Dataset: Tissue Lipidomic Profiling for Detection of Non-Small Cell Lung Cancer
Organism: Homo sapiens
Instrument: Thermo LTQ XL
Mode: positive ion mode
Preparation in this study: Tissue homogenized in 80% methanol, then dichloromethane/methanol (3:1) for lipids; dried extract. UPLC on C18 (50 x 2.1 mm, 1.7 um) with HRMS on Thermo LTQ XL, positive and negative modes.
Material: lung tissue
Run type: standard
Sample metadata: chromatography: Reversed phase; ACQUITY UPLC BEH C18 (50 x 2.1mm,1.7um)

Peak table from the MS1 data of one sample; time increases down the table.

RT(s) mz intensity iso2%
846 629.3778 3.5e5 -
846 648.6259 3.2e5 -
846 643.5271 3.2e5 -
846 383.3308 2.8e5 -
846 625.2368 2.8e5 -
846 596.5976 2.5e5 -
846 666.6388 2.5e5 -
846 698.6655 2.4e5 -
846 246.1013 2.4e5 -
846 439.0382 2.2e5 -
846 380.3374 1.8e5 -
846 311.1640 1.8e5 -
847 614.5722 2.8e5 -
847 437.1935 2.5e5 -
847 684.6144 2.1e5 -
847 313.2738 1.9e5 -
847 720.6462 1.8e5 -
847 387.1076 1.8e5 -
847 744.5919 1.8e5 -
847 204.1231 1.7e5 -
847 568.5669 1.6e5 -
847 520.3333 1.4e5 -
847 139.9879 1.3e5 -
849 689.5681 2.6e5 -
850 476.3068 1.7e5 -
850 406.2937 1.5e5 -
850 204.0545 1.5e5 -
852 817.6101 3.7e5 -
852 812.6551 3.0e5 -
852 242.2840 1.9e5 -
852 332.3312 1.9e5 -
852 414.4306 1.6e5 -
853 607.4697 4.5e5 -
853 365.0817 2.9e5 -
853 660.6266 2.4e5 -
853 121.1270 2.3e5 -
853 215.1254 2.2e5 -
853 406.3013 1.6e5 -
853 273.1673 1.4e5 -
853 121.1588 1.3e5 -
854 617.5114 3.7e5 -
854 638.6444 2.8e5 -
854 190.9793 1.8e5 -
854 174.1278 1.5e5 -
854 909.2579 1.4e5 -
854 137.0710 1.4e5 -
854 496.4208 1.2e5 -
856 108.9165 4.3e5 -
856 682.6701 3.6e5 -
856 109.0276 3.5e5 -
856 138.0550 1.6e5 -
856 163.1230 1.4e5 -
856 134.0713 1.3e5 -
856 136.0618 1.3e5 -
857 650.6443 4.7e5 -
857 737.5738 4.6e5 -
857 730.6678 4.2e5 -
857 704.6514 3.5e5 -
857 720.6858 3.2e5 -
857 392.2879 2.4e5 -
857 690.6755 2.3e5 -
857 632.6340 1.9e5 -
857 334.2354 1.6e5 -
857 704.6164 1.4e5 -
858 732.6170 3.1e5 -
858 757.6479 2.6e5 -
858 796.6303 2.6e5 -
858 571.1430 2.3e5 -
858 172.2059 2.1e5 -
858 216.1595 1.8e5 -
858 265.1953 1.5e5 -
859 365.1296 3.2e5 -
859 163.0978 1.6e5 -
859 482.3070 1.5e5 -
860 712.6804 4.4e5 -
860 702.6372 3.8e5 -
860 662.6446 1.7e5 -
861 142.1227 2.0e5 -
861 137.0961 1.8e5 -
861 175.1190 1.5e5 -
861 644.5956 1.4e5 -
863 734.6633 4.3e5 -
863 203.0525 1.5e5 -
863 360.1326 1.4e5 -
864 636.9002 1.6e5 -
864 326.1162 1.4e5 -
864 414.4306 1.2e5 -
864 364.1213 1.1e5 -
865 443.4045 3.6e5 -
865 867.7046 2.1e5 -
865 150.1125 1.7e5 -
865 614.5723 1.7e5 -
865 454.3277 1.7e5 -
865 526.4316 1.6e5 -
865 429.3884 1.6e5 -
865 111.0556 1.3e5 -
866 722.5055 3.1e5 -
866 615.5776 2.0e5 -
866 121.0399 1.9e5 -
866 172.1525 1.8e5 -
